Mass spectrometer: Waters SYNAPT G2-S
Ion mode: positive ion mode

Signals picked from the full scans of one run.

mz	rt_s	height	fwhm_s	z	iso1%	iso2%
257.138	741	6.5e2	71	-	-	-
130.066	741	5.2e2	41	-	-	-
807.501	741	4.8e2	36	-	-	-
743.535	741	4.4e2	36	-	-	-
790.568	741	4.2e2	36	-	-	-
651.533	741	3.6e2	40	-	-	-
814.536	744	2.1e3	61	-	-	-
842.515	744	1.1e3	28	-	-	-
774.570	744	1.0e3	36	-	-	-
777.529	744	5.6e2	69	-	-	-
799.577	744	4.8e2	76	-	-	-
245.138	744	3.0e2	84	-	-	-
843.569	744	2.7e2	36	-	-	-
628.421	744	2.4e2	21	-	-	-
123.092	749	1.3e3	133	-	-	-
711.547	749	1.3e3	40	-	-	-
158.097	749	1.1e3	53	-	-	-
137.108	749	8.2e2	170	-	-	-
812.548	749	7.1e2	61	-	-	-
813.516	749	6.1e2	20	-	-	-
813.603	749	5.3e2	36	-	-	-
220.112	749	5.3e2	48	-	-	-
774.506	749	4.5e2	32	-	-	-
717.506	749	4.3e2	36	-	-	-
836.672	749	4.3e2	48	-	-	-
354.285	749	4.3e2	45	-	-	-
786.497	749	4.2e2	61	-	-	-
840.534	749	4.1e2	40	-	-	-
763.518	749	3.9e2	56	-	-	-
716.529	749	3.6e2	20	-	-	-
176.120	749	3.5e2	65	-	-	-
162.113	749	3.2e2	68	-	-	-
303.105	749	3.1e2	45	-	-	-
836.591	749	3.1e2	40	-	-	-
179.064	752	1.8e3	145	-	-	-
788.528	752	8.0e2	36	-	-	-
818.602	752	5.4e2	48	-	-	-
837.612	752	5.0e2	32	-	-	-
810.524	752	4.9e2	20	-	-	-
333.094	752	4.6e2	45	-	-	-
711.536	752	4.4e2	36	-	-	-
846.749	752	4.1e2	32	-	-	-
841.665	752	4.1e2	40	-	-	-
780.503	752	4.0e2	33	-	-	-
332.330	752	3.7e2	88	-	-	-
139.087	752	3.1e2	68	-	-	-
163.123	752	3.0e2	35	-	-	-
785.494	752	2.9e2	28	-	-	-
743.459	756	1.2e3	25	1	56	-
770.557	756	1.0e3	43	-	-	-
820.593	756	6.2e2	73	-	-	-
360.241	756	5.9e2	48	-	-	-
759.435	756	5.2e2	36	-	-	-
405.171	756	5.0e2	28	-	-	-
798.595	756	4.7e2	36	-	-	-
147.092	756	4.3e2	23	-	-	-
811.516	756	3.6e2	36	-	-	-
752.524	761	2.0e3	16	-	-	-
794.571	761	1.7e3	52	-	-	-
816.042	761	6.7e2	33	1	70	-
832.524	761	6.5e2	28	-	-	-
824.531	761	3.6e2	32	-	-	-
770.489	764	1.3e3	28	-	-	-
789.608	764	6.7e2	40	-	-	-
807.413	764	3.1e2	23	-	-	-
759.553	769	9.6e2	45	-	-	-
787.678	769	9.4e2	43	-	-	-
808.124	769	4.2e2	23	-	-	-
844.592	769	3.9e2	48	-	-	-
772.586	769	3.4e2	28	-	-	-
808.062	769	2.1e2	17	-	-	-
771.483	772	6.4e2	37	-	-	-
825.544	772	5.8e2	23	-	-	-
814.552	772	4.4e2	23	-	-	-
807.976	772	2.6e2	25	-	-	-
785.578	777	1.5e3	36	-	-	-
573.450	777	1.3e3	23	-	-	-
842.059	777	1.0e3	23	-	-	-
835.609	777	6.6e2	12	-	-	-
824.589	777	4.3e2	28	-	-	-
806.633	777	4.2e2	25	-	-	-
811.464	777	4.0e2	20	-	-	-
829.505	777	2.3e2	23	-	-	-
808.016	781	2.9e2	28	-	-	-
812.620	784	9.0e2	23	-	-	-
826.546	784	8.1e2	25	-	-	-
668.528	784	5.7e2	15	-	-	-
421.150	784	3.5e2	25	-	-	-
772.534	789	7.1e2	17	-	-	-
279.093	792	1.5e3	61	-	-	-
819.519	792	9.9e2	33	-	-	-
137.107	792	7.8e2	25	-	-	-
189.113	792	5.5e2	20	-	-	-
357.149	797	2.1e3	29	-	-	-
217.105	797	1.8e3	49	-	-	-
215.126	797	1.3e3	17	-	-	-
822.533	797	1.3e3	49	-	-	-
361.146	797	9.0e2	17	-	-	-
377.122	797	5.7e2	28	-	-	-
271.152	797	5.5e2	24	-	-	-
144.081	797	5.0e2	24	-	-	-
813.516	801	2.3e3	21	-	-	-
806.063	801	2.1e3	25	-	-	-
806.495	810	1.7e3	26	-	-	-
834.538	810	1.7e3	25	-	-	-
193.930	813	2.3e3	12	-	-	-
115.980	813	2.3e3	17	-	-	-
133.064	813	1.2e3	33	-	-	-
197.917	822	1.6e3	17	-	-	-
239.890	822	1.6e3	12	-	-	-
243.884	822	1.6e3	12	-	-	-
273.855	822	1.4e3	12	-	-	-
197.895	822	1.3e3	12	-	-	-
184.863	822	6.7e2	17	-	-	-
221.893	822	5.5e2	12	-	-	-
160.949	822	4.9e2	32	-	-	-
217.860	827	2.5e3	45	-	-	-
102.013	827	1.1e3	60	-	-	-
127.980	827	8.7e2	42	-	-	-
270.886	827	6.9e2	37	-	-	-
145.930	827	6.3e2	45	-	-	-
214.914	827	5.8e2	37	-	-	-
363.789	827	5.5e2	41	-	-	-
130.009	827	5.1e2	33	-	-	-
258.886	830	2.5e3	45	1	24	-
135.993	830	1.7e3	48	-	-	-
414.273	830	6.0e2	56	-	-	-
240.894	830	5.8e2	15	-	-	-
347.818	830	3.4e2	25	-	-	-
158.003	830	2.9e2	48	-	-	-
186.956	830	2.8e2	40	-	-	-
183.960	830	2.6e2	32	-	-	-
303.883	835	1.8e3	36	-	-	-
295.836	835	1.4e3	36	-	-	-
149.955	835	1.1e3	15	-	-	-
136.463	835	1.0e3	28	-	-	-
173.870	835	9.5e2	37	-	-	-
210.409	835	7.2e2	28	-	-	-
127.457	835	6.0e2	15	-	-	-
131.971	835	4.5e2	36	-	-	-
194.945	835	2.9e2	36	-	-	-
275.888	838	2.4e3	52	-	-	-
172.862	838	1.7e3	45	-	-	-
144.102	838	6.8e2	32	-	-	-
226.394	838	5.3e2	48	-	-	-
261.855	838	4.9e2	25	-	-	-
189.865	838	4.2e2	56	-	-	-
131.965	838	3.9e2	20	-	-	-
276.895	838	3.8e2	36	-	-	-
202.893	838	3.7e2	32	-	-	-
336.861	838	3.6e2	23	-	-	-
238.936	838	3.1e2	43	-	-	-
135.946	838	2.3e2	33	-	-	-
172.977	842	2.3e3	48	-	-	-
234.863	842	2.3e3	43	-	-	-
408.788	842	9.2e2	28	-	-	-
210.941	842	6.5e2	48	-	-	-
171.420	842	6.1e2	23	-	-	-
235.872	842	6.0e2	32	-	-	-
110.961	842	5.5e2	69	-	-	-
243.896	842	5.2e2	23	-	-	-
296.904	842	5.0e2	15	-	-	-
185.893	842	4.8e2	32	-	-	-
190.872	842	4.7e2	40	-	-	-
233.878	842	4.3e2	35	-	-	-
325.874	842	3.6e2	25	-	-	-
179.938	842	3.1e2	48	-	-	-
311.835	842	2.9e2	43	-	-	-
185.115	842	2.8e2	36	-	-	-
140.972	842	2.6e2	20	-	-	-
215.864	842	2.5e2	28	-	-	-
102.456	842	2.1e2	23	-	-	-
411.756	847	2.4e3	56	1	42	11
191.932	847	2.2e3	40	-	-	-
453.783	847	1.2e3	56	-	-	-
209.945	847	1.0e3	48	-	-	-
159.956	847	8.9e2	23	-	-	-
240.392	847	7.6e2	40	-	-	-
263.867	847	6.4e2	64	-	-	-
408.849	847	6.3e2	32	-	-	-
318.792	847	5.9e2	25	-	-	-
248.360	847	5.7e2	53	-	-	-
252.873	847	4.7e2	53	-	-	-
124.976	847	3.6e2	32	-	-	-
228.888	847	3.6e2	43	-	-	-
205.415	847	3.0e2	40	-	-	-
119.090	847	2.7e2	44	-	-	-
219.898	850	6.9e2	43	-	-	-
128.972	850	6.8e2	43	-	-	-
276.887	850	5.4e2	40	-	-	-
278.841	850	5.1e2	35	-	-	-
262.357	850	4.2e2	40	-	-	-
259.866	850	3.7e2	28	-	-	-
219.412	850	3.4e2	25	-	-	-
174.128	850	2.6e2	28	-	-	-
260.862	855	8.7e2	48	-	-	-
165.922	855	7.1e2	56	-	-	-
217.895	855	4.6e2	36	-	-	-
260.888	855	4.0e2	48	-	-	-
370.833	855	3.8e2	41	-	-	-
